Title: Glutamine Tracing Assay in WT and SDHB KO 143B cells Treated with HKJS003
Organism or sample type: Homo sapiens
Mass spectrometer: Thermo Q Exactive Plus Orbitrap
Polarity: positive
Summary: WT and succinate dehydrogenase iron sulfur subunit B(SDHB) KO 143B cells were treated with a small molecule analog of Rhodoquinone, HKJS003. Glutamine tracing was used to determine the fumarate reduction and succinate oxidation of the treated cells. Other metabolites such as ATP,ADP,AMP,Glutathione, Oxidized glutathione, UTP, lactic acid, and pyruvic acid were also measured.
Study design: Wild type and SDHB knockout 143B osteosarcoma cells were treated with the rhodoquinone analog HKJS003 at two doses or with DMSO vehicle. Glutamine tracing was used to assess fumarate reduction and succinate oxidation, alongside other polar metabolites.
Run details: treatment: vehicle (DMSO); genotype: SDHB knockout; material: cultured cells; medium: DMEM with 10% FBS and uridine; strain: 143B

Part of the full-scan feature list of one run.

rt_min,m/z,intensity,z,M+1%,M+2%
7.40,116.127,3.5e4,-,-,-
7.40,172.112,3.1e4,-,-,-
7.40,349.108,3.1e4,-,-,-
7.40,206.154,2.9e4,-,-,-
7.43,148.097,3.4e5,-,-,-
7.43,300.166,2.4e5,-,-,-
7.43,344.091,2.2e5,-,-,-
7.43,205.069,1.3e5,-,-,-
7.43,114.128,8.1e4,-,-,-
7.43,180.087,8.0e4,-,-,-
7.43,209.117,6.1e4,-,-,-
7.43,306.996,5.6e4,-,-,-
7.43,325.035,5.0e4,-,-,-
7.43,85.029,4.7e4,-,-,-
7.43,380.112,4.6e4,-,-,-
7.43,209.104,4.5e4,-,-,-
7.43,760.585,3.3e4,-,-,-
7.43,337.144,3.0e4,-,-,-
7.45,98.985,3.6e5,-,-,-
7.45,292.116,3.2e5,-,-,-
7.45,173.021,2.6e5,-,-,-
7.45,140.011,2.3e5,-,-,-
7.45,143.045,1.4e5,-,-,-
7.45,246.181,1.2e5,-,-,-
7.45,222.116,9.8e4,-,-,-
7.45,272.134,8.8e4,-,-,-
7.45,406.132,8.5e4,-,-,-
7.45,289.049,5.2e4,-,-,-
7.45,227.103,3.9e4,-,-,-
7.45,235.093,3.3e4,-,-,-
7.45,234.109,3.1e4,-,-,-
7.45,154.098,2.7e4,-,-,-
7.48,429.208,1.3e5,-,-,-
7.48,212.106,1.1e5,-,-,-
7.48,212.087,1.0e5,-,-,-
7.48,74.095,7.0e4,-,-,-
7.48,112.095,6.1e4,-,-,-
7.48,93.055,5.0e4,-,-,-
7.48,351.031,4.9e4,-,-,-
7.48,184.030,3.9e4,-,-,-
7.48,195.106,2.9e4,-,-,-
7.48,81.070,2.5e4,-,-,-
7.50,254.069,2.5e5,-,-,-
7.50,384.150,2.2e5,-,-,-
7.50,255.107,8.6e4,-,-,-
7.50,97.040,5.3e4,-,-,-
7.50,131.156,4.1e4,-,-,-
7.50,294.066,3.7e4,-,-,-
7.50,377.229,3.4e4,-,-,-
7.50,188.129,3.3e4,-,-,-
7.50,206.191,3.2e4,-,-,-
7.50,196.133,2.9e4,-,-,-
7.52,204.087,2.4e5,-,-,-
7.52,222.097,1.2e5,-,-,-
7.52,147.077,4.8e4,-,-,-
7.52,330.130,3.6e4,-,-,-
7.52,309.042,3.4e4,-,-,-
7.52,332.076,3.4e4,-,-,-
7.52,200.008,2.9e4,-,-,-
7.55,186.076,1.0e5,-,-,-
7.55,105.045,8.0e4,-,-,-
7.55,168.066,3.6e4,-,-,-
7.55,309.088,3.6e4,-,-,-
7.55,236.165,3.4e4,-,-,-
7.55,178.159,2.6e4,-,-,-
7.57,138.055,1.5e5,-,-,-
7.57,304.087,1.1e5,-,-,-
7.57,366.140,1.1e5,-,-,-
7.57,264.108,9.6e4,-,-,-
7.57,183.087,9.4e4,-,-,-
7.57,287.060,8.7e4,-,-,-
7.57,79.229,6.0e4,-,-,-
7.57,129.055,4.9e4,-,-,-
7.57,236.150,4.4e4,-,-,-
7.57,83.050,3.9e4,-,-,-
7.57,111.044,3.5e4,-,-,-
7.57,269.248,2.3e4,-,-,-
7.60,308.091,1.8e5,-,-,-
7.60,198.011,6.6e4,-,-,-
7.60,322.107,6.5e4,-,-,-
7.60,196.007,5.6e4,-,-,-
7.60,257.150,3.0e4,-,-,-
7.62,707.076,2.3e5,-,-,-
7.62,163.072,6.2e4,-,-,-
7.62,156.984,4.4e4,-,-,-
7.62,350.102,3.8e4,-,-,-
7.62,343.006,3.6e4,-,-,-
7.62,84.064,2.6e4,-,-,-
7.62,75.076,2.4e4,-,-,-
7.64,342.044,4.2e5,-,-,-
7.64,605.063,1.4e5,-,-,-
7.64,607.060,1.4e5,-,-,-
7.64,658.067,1.1e5,-,-,-
7.64,662.061,9.2e4,-,-,-
7.64,314.105,9.1e4,-,-,-
7.64,656.070,8.0e4,-,-,-
7.64,397.045,7.9e4,-,-,-
7.64,232.043,6.3e4,-,-,-
7.64,445.055,5.2e4,-,-,-
7.64,194.010,5.1e4,-,-,-
7.64,664.058,4.7e4,-,-,-
7.64,160.076,3.8e4,-,-,-
7.64,745.093,3.7e4,-,-,-
7.64,361.208,2.9e4,-,-,-
7.64,175.090,2.7e4,-,-,-
7.67,393.051,4.4e5,-,-,-
7.67,719.058,4.4e5,-,-,-
7.67,391.054,4.3e5,-,-,-
7.67,442.060,4.0e5,-,-,-
7.67,287.044,3.8e5,-,-,-
7.67,104.071,3.8e5,-,-,-
7.67,450.048,2.8e5,-,-,-
7.67,495.063,2.7e5,-,-,-
7.67,395.048,2.3e5,-,-,-
7.67,389.057,2.1e5,-,-,-
7.67,552.061,1.8e5,1,40,77
7.67,181.038,1.6e5,-,-,-
7.67,721.055,1.5e5,-,-,-
7.67,505.049,1.4e5,-,-,-
7.67,289.041,1.2e5,-,-,-
7.67,660.064,1.2e5,-,-,-
7.67,79.229,1.0e5,-,-,-
7.67,609.058,1.0e5,-,-,-
7.67,344.041,9.9e4,-,-,-
7.67,550.063,9.7e4,-,-,-
7.67,603.067,9.3e4,-,-,-
7.67,79.007,8.2e4,-,-,-
7.67,79.451,8.0e4,-,-,-
7.67,556.055,7.1e4,-,-,-
7.67,452.045,6.8e4,-,-,-
7.67,741.098,6.0e4,-,-,-
7.67,447.051,5.2e4,-,-,-
7.67,743.095,5.0e4,-,-,-
7.67,79.673,4.9e4,-,-,-
7.67,241.130,4.6e4,-,-,-
7.67,500.054,4.5e4,-,-,-
7.67,611.055,4.3e4,-,-,-
7.67,215.158,3.7e4,-,-,-
7.67,78.786,3.7e4,-,-,-
7.67,227.164,3.7e4,-,-,-
7.67,474.085,3.2e4,-,-,-
7.67,234.185,2.3e4,-,-,-
7.69,503.051,3.4e5,-,-,-
7.69,283.050,3.0e5,-,-,-
7.69,313.108,1.3e5,-,-,-
7.69,136.079,1.3e5,-,-,-
7.69,551.062,8.0e4,-,-,-
7.69,739.102,5.9e4,-,-,-
7.69,264.054,4.5e4,-,-,-
7.72,274.092,4.9e5,1,12,-
7.72,178.071,1.7e5,-,-,-
7.72,252.108,1.7e5,-,-,-
7.72,179.068,5.5e4,-,-,-
7.72,241.119,3.9e4,-,-,-
7.72,168.123,3.2e4,-,-,-
7.74,239.139,4.0e5,-,-,-
7.74,292.103,2.3e5,-,-,-
7.74,162.076,1.4e5,-,-,-
7.74,302.071,1.2e5,-,-,-
7.74,277.200,8.0e4,-,-,-
7.74,253.105,5.8e4,-,-,-
7.74,337.161,3.3e4,-,-,-
7.76,205.068,4.3e5,-,-,-
7.76,310.113,4.2e5,-,-,-
7.76,191.103,2.6e5,-,-,-
7.76,305.070,1.9e5,-,-,-
7.76,180.003,1.6e5,-,-,-
7.76,307.026,1.4e5,-,-,-
7.76,120.083,1.3e5,-,-,-
7.76,271.146,1.1e5,-,-,-
7.76,118.069,1.1e5,-,-,-
7.76,180.087,9.5e4,-,-,-
7.76,221.988,8.9e4,-,-,-
7.76,429.208,8.4e4,-,-,-
7.76,130.050,7.3e4,-,-,-
7.76,355.171,6.7e4,-,-,-
7.76,234.097,5.9e4,-,-,-
7.76,363.028,5.3e4,-,-,-
7.76,195.138,4.7e4,-,-,-
7.76,210.089,3.8e4,-,-,-
7.79,148.043,4.0e5,-,-,-
7.79,177.069,3.3e5,-,-,-
7.79,75.064,3.0e5,-,-,-
7.79,120.061,2.9e5,-,-,-
7.79,247.140,2.7e5,-,-,-
7.79,106.087,2.4e5,-,-,-
7.79,311.139,2.2e5,-,-,-
7.79,349.118,1.9e5,-,-,-
7.79,196.073,1.9e5,-,-,-
7.79,354.135,1.8e5,-,-,-
7.79,283.075,1.7e5,-,-,-
7.79,354.077,1.6e5,-,-,-
7.79,402.134,1.5e5,-,-,-
7.79,205.119,1.5e5,-,-,-
7.79,424.115,1.3e5,-,-,-
7.79,355.131,1.3e5,-,-,-
7.79,187.108,1.2e5,-,-,-
7.79,211.109,1.1e5,-,-,-
7.79,271.133,1.1e5,-,-,-
7.79,213.094,9.3e4,-,-,-
